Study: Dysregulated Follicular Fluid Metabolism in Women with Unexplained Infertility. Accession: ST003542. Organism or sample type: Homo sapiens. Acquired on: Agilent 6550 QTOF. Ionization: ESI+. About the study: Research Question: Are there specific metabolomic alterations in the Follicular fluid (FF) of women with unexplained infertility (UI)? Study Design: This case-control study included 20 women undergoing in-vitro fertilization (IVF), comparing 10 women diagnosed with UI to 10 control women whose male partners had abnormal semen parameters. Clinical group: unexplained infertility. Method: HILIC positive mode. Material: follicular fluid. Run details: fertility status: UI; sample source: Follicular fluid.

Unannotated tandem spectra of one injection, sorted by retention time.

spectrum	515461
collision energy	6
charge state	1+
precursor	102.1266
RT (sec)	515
m/e	height
100.019	254
100.073	357
100.082	397
100.109	148
102.126	9999

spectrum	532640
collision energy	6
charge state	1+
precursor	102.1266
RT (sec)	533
m/e	height
100.021	79
100.037	328
100.075	416
102.126	9999

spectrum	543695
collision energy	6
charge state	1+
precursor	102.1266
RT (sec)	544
m/e	height
100.021	135
100.039	122
100.082	305
100.110	258
102.126	9999

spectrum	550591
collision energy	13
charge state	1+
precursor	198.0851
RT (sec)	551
m/e	height
101.016	2345
103.019	2312
104.999	435
106.961	293
107.016	745
108.043	785
111.054	378
115.020	770
116.065	345
116.999	1065
120.008	331
121.029	384
123.010	289
124.084	333
125.092	535
129.034	296
131.014	1628
133.029	458
135.009	3296
135.042	1537
136.010	467
141.036	1404
144.063	382
147.046	315
148.041	293
149.024	1671
152.079	365
154.095	448
159.045	9999
160.048	1152
161.046	462
176.072	1431
192.099	428
193.130	532
194.117	546
195.158	277

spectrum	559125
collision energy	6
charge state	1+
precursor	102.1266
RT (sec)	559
m/e	height
100.022	102
100.036	153
100.076	550
100.112	190
102.126	9999

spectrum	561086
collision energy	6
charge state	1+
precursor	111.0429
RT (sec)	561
m/e	height
101.006	117
102.053	230
103.018	107
103.034	224
103.051	267
104.056	111
104.069	113
106.063	225
108.075	507
109.035	109
109.072	414
111.043	9999

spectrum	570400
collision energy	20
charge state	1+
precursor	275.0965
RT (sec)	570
m/e	height
100.074	4890
101.069	2624
102.053	3010
111.052	2335
112.074	1686
113.105	2619
118.100	1411
121.030	2580
127.084	1706
128.069	2593
131.013	3159
135.010	4516
141.035	1404
149.022	2944
153.044	1383
154.030	2558
159.046	7714
161.047	1534
161.064	1363
164.928	9999
164.966	1573
176.071	3503
182.958	1747
186.909	2566
200.917	1333
202.086	5898
204.066	5375
212.093	2807
229.098	3593
230.100	1529
247.108	5331
257.091	1423
261.125	2037
266.099	3537
267.105	2098
275.095	4809

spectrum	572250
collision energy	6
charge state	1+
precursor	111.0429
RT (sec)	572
m/e	height
101.031	55
102.036	69
103.053	80
108.052	53
108.078	273
109.074	440
111.043	9999

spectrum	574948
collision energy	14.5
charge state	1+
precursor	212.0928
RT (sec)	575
m/e	height
101.003	281
102.003	384
103.021	820
104.997	348
106.065	229
109.060	246
111.040	225
113.004	513
115.019	1095
116.998	2646
117.034	235
119.014	494
121.029	489
124.083	242
125.069	224
129.035	695
131.014	2251
135.008	244
141.034	475
147.045	869
150.062	261
158.060	433
159.045	9999
160.048	771
161.042	464
164.928	384
168.072	266
176.072	2230
178.067	251
202.105	340
210.107	210
210.137	308
212.092	1279

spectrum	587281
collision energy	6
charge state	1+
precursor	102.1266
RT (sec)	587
m/e	height
100.021	51
100.036	257
100.074	918
100.109	168
102.126	9999

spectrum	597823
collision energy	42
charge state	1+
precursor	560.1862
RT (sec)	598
m/e	height
104.053	2024
107.048	2046
122.058	3459
127.048	3764
133.084	2629
134.059	3232
144.062	2466
145.048	1614
150.052	1986
160.041	9999
162.053	2502
162.076	2213
164.929	3706
169.095	2036
187.052	2978
189.062	1968
190.049	2065
194.079	3579
217.059	8090
232.058	2785
247.070	2214
248.070	1952
249.085	1688
255.040	3842
260.858	1743
266.081	1623
266.101	2232
273.119	2137
288.856	1654
301.114	2815
321.087	2551
331.073	3259
349.082	1672
390.808	1943
424.777	3864
430.787	1958

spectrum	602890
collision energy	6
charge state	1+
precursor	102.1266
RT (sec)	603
m/e	height
100.038	81
100.081	275
100.109	59
102.127	9999

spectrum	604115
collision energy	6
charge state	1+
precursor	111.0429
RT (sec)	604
m/e	height
102.053	311
103.018	94
103.053	327
108.044	170
108.052	184
108.080	329
109.073	234
111.043	9999

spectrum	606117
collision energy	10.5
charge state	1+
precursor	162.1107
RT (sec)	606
m/e	height
101.004	456
103.019	3213
103.037	621
104.998	376
107.014	341
109.075	499
111.025	425
111.042	404
111.076	216
112.075	557
113.004	1332
113.069	262
115.020	1399
116.069	373
116.999	4663
117.035	490
118.002	409
118.995	208
119.014	908
120.993	244
124.085	489
126.101	217
127.020	385
129.035	1219
130.048	817
131.014	1526
131.051	510
133.029	271
135.009	886
141.034	1260
158.061	1717
158.090	272
159.045	9999
159.111	210
160.048	1016
162.110	1983

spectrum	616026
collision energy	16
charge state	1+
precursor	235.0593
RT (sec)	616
m/e	height
101.006	382
103.018	723
103.092	290
108.041	2016
109.071	626
113.055	564
120.009	680
123.044	230
127.020	438
128.090	634
128.106	504
128.145	241
130.037	165
131.011	268
131.047	784
131.116	1904
132.972	186
133.076	542
135.008	569
136.929	357
147.045	660
159.044	5014
160.983	516
178.995	886
182.956	600
192.806	1018
194.113	273
194.978	350
202.090	561
204.098	252
207.124	539
217.044	282
222.009	585
226.100	232
232.077	162
235.058	9999

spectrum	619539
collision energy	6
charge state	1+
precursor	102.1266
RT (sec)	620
m/e	height
100.019	270
100.038	209
100.081	136
100.109	81
102.126	9999

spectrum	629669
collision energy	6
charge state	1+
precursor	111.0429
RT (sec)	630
m/e	height
100.018	74
101.005	138
102.052	180
103.000	71
103.050	144
104.996	97
108.052	66
108.078	100
109.072	133
111.043	9999

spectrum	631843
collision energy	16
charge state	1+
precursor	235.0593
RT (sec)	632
m/e	height
103.021	760
104.998	652
116.998	383
118.988	453
119.015	486
124.086	673
130.033	302
136.008	998
136.060	476
138.950	660
140.964	762
142.029	879
143.064	296
144.091	995
156.077	319
157.041	448
158.948	945
159.043	1357
160.045	850
160.105	332
160.980	823
161.046	598
166.941	564
166.982	718
178.054	628
178.999	312
179.069	673
185.103	302
188.088	345
192.065	704
193.067	304
217.044	573
218.916	752
219.016	488
226.200	908
235.059	9999

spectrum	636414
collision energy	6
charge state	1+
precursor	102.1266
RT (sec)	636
m/e	height
100.035	59
100.081	626
102.126	9999

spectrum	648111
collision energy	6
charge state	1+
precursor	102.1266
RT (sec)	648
m/e	height
100.037	176
100.074	408
100.112	146
102.126	9999

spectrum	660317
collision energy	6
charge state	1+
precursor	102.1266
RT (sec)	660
m/e	height
100.039	149
100.082	418
102.126	9999

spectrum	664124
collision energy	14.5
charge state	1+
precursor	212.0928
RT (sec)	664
m/e	height
101.003	235
103.021	436
104.021	202
115.018	679
116.998	1232
119.014	208
121.029	259
129.035	698
131.014	1313
132.014	248
135.008	316
141.035	388
147.045	299
149.024	451
158.063	230
159.045	9999
160.047	995
176.071	1478
177.073	291
212.092	769

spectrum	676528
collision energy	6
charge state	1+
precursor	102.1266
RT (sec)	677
m/e	height
100.075	1319
100.110	388
102.126	9999

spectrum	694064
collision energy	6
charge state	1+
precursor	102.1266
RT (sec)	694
m/e	height
100.022	53
100.082	409
100.112	439
102.126	9999

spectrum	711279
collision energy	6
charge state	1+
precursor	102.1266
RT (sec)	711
m/e	height
100.021	97
100.038	82
100.082	519
102.126	9999

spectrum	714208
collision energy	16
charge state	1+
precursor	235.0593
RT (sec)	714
m/e	height
100.074	470
102.056	648
102.089	139
106.066	236
108.041	820
109.046	281
111.040	566
111.079	920
115.088	235
120.099	198
121.072	274
125.019	682
128.027	339
129.993	600
131.115	516
135.008	360
136.929	153
146.028	385
147.053	250
156.062	397
156.112	375
157.054	617
158.028	723
159.044	397
177.066	379
178.087	431
183.076	556
195.058	191
195.114	462
198.088	532
200.092	223
201.099	806
210.106	426
217.045	342
228.121	460
235.058	9999

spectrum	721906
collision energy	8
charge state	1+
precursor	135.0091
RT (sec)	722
m/e	height
101.070	445
103.954	3703
104.998	260
105.952	1036
119.014	369
121.038	9999
121.098	231
122.041	630
130.048	4875
131.051	487
131.116	566
135.009	1258

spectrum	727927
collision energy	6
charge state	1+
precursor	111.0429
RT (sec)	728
m/e	height
100.018	54
100.081	118
102.053	337
103.053	101
104.068	87
108.055	60
108.077	136
109.074	586
111.043	9999

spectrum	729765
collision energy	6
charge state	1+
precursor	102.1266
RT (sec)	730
m/e	height
100.019	243
100.075	415
100.083	258
100.109	190
102.126	9999

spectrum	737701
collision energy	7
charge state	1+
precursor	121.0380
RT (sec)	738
m/e	height
102.054	245
112.074	335
118.085	9999
119.059	478
119.088	818
121.038	1819

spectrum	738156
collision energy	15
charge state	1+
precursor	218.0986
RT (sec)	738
m/e	height
101.003	452
102.053	488
103.019	1747
114.015	440
114.053	6928
115.020	689
116.999	1378
119.014	556
120.042	738
121.029	2116
123.008	485
123.042	486
127.022	452
127.084	467
129.034	511
130.085	632
131.014	2070
132.064	738
134.025	731
135.008	854
136.037	676
136.929	442
146.042	518
147.045	1961
158.061	1334
159.045	9833
160.058	8100
168.074	558
172.095	495
174.072	566
176.072	9999
177.073	1412
178.082	1107
193.058	551
212.092	2807
213.095	547

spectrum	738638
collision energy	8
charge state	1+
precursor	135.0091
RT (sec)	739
m/e	height
101.070	488
102.053	354
103.954	2558
104.998	306
105.952	1254
119.014	306
121.038	9999
122.041	846
130.049	5058
131.051	423
131.116	1015
132.064	281
135.009	1127

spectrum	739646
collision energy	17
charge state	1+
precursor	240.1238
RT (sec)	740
m/e	height
102.090	872
107.059	257
114.126	831
116.068	392
116.998	276
124.085	327
135.007	232
136.929	372
156.063	233
159.044	807
176.071	214
202.087	244
204.103	381
217.048	366
218.048	235
223.974	449
229.096	265
235.059	9999
236.060	1444
237.058	506
238.107	294
240.122	665

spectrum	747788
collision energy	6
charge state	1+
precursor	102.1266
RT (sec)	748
m/e	height
100.081	472
102.127	9999

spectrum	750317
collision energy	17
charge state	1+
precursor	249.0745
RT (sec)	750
m/e	height
100.076	3147
103.020	2168
104.107	3242
107.059	2318
108.042	2915
112.111	2156
114.125	3923
115.079	4543
116.069	3491
116.107	3757
117.054	2832
121.064	3076
124.087	3606
132.969	2536
135.008	2287
136.071	2251
136.930	6552
140.117	2201
143.000	2392
150.089	2575
159.045	2400
164.928	3315
176.072	2323
194.974	4079
196.059	2629
201.084	3176
202.088	7084
213.988	2444
221.111	2468
223.974	5014
224.085	2800
231.063	3122
238.106	4873
242.284	3000
247.103	2795
249.075	9999

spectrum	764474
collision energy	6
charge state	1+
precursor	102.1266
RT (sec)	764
m/e	height
100.078	599
100.112	177
102.126	9999

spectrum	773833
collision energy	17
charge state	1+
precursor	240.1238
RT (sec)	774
m/e	height
102.090	679
104.106	202
108.043	305
114.126	629
127.022	200
131.014	367
131.116	361
135.009	240
136.930	207
159.046	525
204.103	214
217.048	392
235.059	9999
236.061	995
237.059	334
240.123	538

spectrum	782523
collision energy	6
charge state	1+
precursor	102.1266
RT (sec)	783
m/e	height
100.022	121
100.080	749
100.109	116
102.127	9999

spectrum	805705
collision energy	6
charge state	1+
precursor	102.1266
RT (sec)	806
m/e	height
100.019	281
100.076	825
100.109	180
102.126	9999

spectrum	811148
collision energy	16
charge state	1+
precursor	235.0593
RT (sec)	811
m/e	height
102.057	664
111.059	158
114.007	268
121.028	784
125.108	452
128.072	920
129.034	453
130.045	287
139.060	505
141.040	271
142.103	271
144.048	337
146.062	404
150.062	112
156.112	577
157.040	377
159.045	300
175.060	294
176.079	114
188.053	280
188.090	256
192.066	1017
195.051	619
198.024	196
201.044	509
202.087	455
217.044	383
228.100	619
229.097	1874
230.098	606
231.076	1722
233.161	382
235.059	9999
